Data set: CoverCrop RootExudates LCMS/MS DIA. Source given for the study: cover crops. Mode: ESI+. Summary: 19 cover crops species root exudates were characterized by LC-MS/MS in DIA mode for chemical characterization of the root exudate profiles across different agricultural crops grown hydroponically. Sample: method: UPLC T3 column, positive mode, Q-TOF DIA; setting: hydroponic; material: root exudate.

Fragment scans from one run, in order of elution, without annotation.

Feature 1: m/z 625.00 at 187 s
89.060 14
100.112 16
103.040 23
114.091 30
130.159 22
133.086 11
148.112 15
201.047 16
213.124 9
275.110 38
279.093 17
305.157 71
315.134 9
317.122 9
319.136 17
333.116 100
334.119 11
347.155 14
349.173 12
381.200 10
393.248 12
451.214 9

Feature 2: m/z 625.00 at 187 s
89.060 17
100.112 18
103.039 25
114.092 37
130.159 31
133.087 14
148.113 17
201.047 22
213.123 10
275.110 42
279.094 24
305.157 77
315.133 10
319.137 24
333.116 100
334.120 12
347.156 15
349.174 12
358.270 10
381.199 8
393.246 11
451.217 10

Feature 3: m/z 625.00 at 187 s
89.060 23
100.112 22
103.040 24
114.091 47
130.159 48
133.086 17
148.112 21
201.046 23
261.131 13
275.110 37
279.094 25
305.157 100
306.161 12
315.134 15
319.137 48
333.116 97
347.154 18
349.173 15
358.269 21
381.201 12
393.247 17
451.215 12

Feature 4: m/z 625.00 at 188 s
89.060 19
100.112 19
103.039 14
114.092 47
130.159 50
133.087 16
148.112 19
201.047 21
261.131 16
275.111 17
279.093 22
305.157 100
306.161 11
315.135 14
319.137 63
333.116 48
347.157 17
349.173 14
358.270 21
381.202 11
393.248 17
474.250 13

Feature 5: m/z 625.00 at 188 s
89.060 20
100.113 17
103.039 12
114.092 47
130.159 53
133.086 16
148.112 22
201.047 19
261.131 18
279.093 23
305.157 100
306.162 14
315.134 12
319.137 70
333.117 26
347.156 19
349.175 14
358.270 16
381.199 11
393.247 18
451.216 11
474.249 11

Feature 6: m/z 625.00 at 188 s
89.060 20
100.113 15
114.092 45
130.159 47
133.086 14
148.112 19
201.047 17
261.131 12
279.094 20
305.157 100
306.161 13
315.134 12
319.137 52
330.207 10
333.116 9
347.157 20
349.172 11
358.270 10
380.096 10
381.199 9
393.248 20
474.249 10

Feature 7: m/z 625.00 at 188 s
89.060 20
100.112 8
114.091 38
130.159 26
133.086 15
148.112 20
201.047 13
261.130 6
279.093 14
305.157 100
306.160 13
315.135 8
319.136 25
330.206 11
347.158 22
349.173 12
380.096 10
381.199 9
393.247 20
451.216 6
456.214 6
474.249 9

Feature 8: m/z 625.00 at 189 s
89.060 19
100.112 7
114.092 40
130.159 14
133.086 15
148.112 24
201.048 9
279.094 11
305.157 100
306.161 12
315.135 6
319.136 10
330.207 11
347.157 23
349.173 14
380.095 11
381.200 8
393.247 22
394.251 5
451.215 5
474.250 9

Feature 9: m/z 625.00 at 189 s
89.060 19
100.112 6
105.070 5
114.092 39
130.159 8
133.086 14
148.112 26
201.047 9
279.094 9
305.157 100
306.162 13
307.166 5
315.135 7
319.137 5
330.206 11
347.157 23
349.173 15
380.096 12
381.199 9
393.247 21
451.215 4
474.249 9

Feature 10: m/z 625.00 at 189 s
89.060 19
100.112 7
105.071 6
114.092 46
123.081 6
130.160 6
133.087 16
148.112 31
201.047 10
279.094 11
305.158 100
306.161 13
315.135 11
330.206 12
347.158 25
349.173 21
380.096 16
381.200 12
392.243 5
393.247 28
456.214 8
474.249 14

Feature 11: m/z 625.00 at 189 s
89.060 20
100.113 12
114.092 62
133.087 17
148.112 43
150.056 10
201.047 19
227.175 10
279.094 20
305.158 100
306.161 12
315.135 28
330.207 14
347.157 27
349.173 27
380.096 31
381.200 19
392.242 9
393.247 39
411.192 15
456.213 18
474.248 25

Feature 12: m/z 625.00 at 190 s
89.060 19
100.113 19
114.092 87
133.085 19
148.112 48
150.055 19
201.047 29
227.176 25
279.094 34
305.158 100
315.134 80
347.158 30
349.173 36
380.096 63
381.199 43
383.197 17
393.248 73
411.191 42
428.217 19
456.213 49
457.214 15
474.249 53
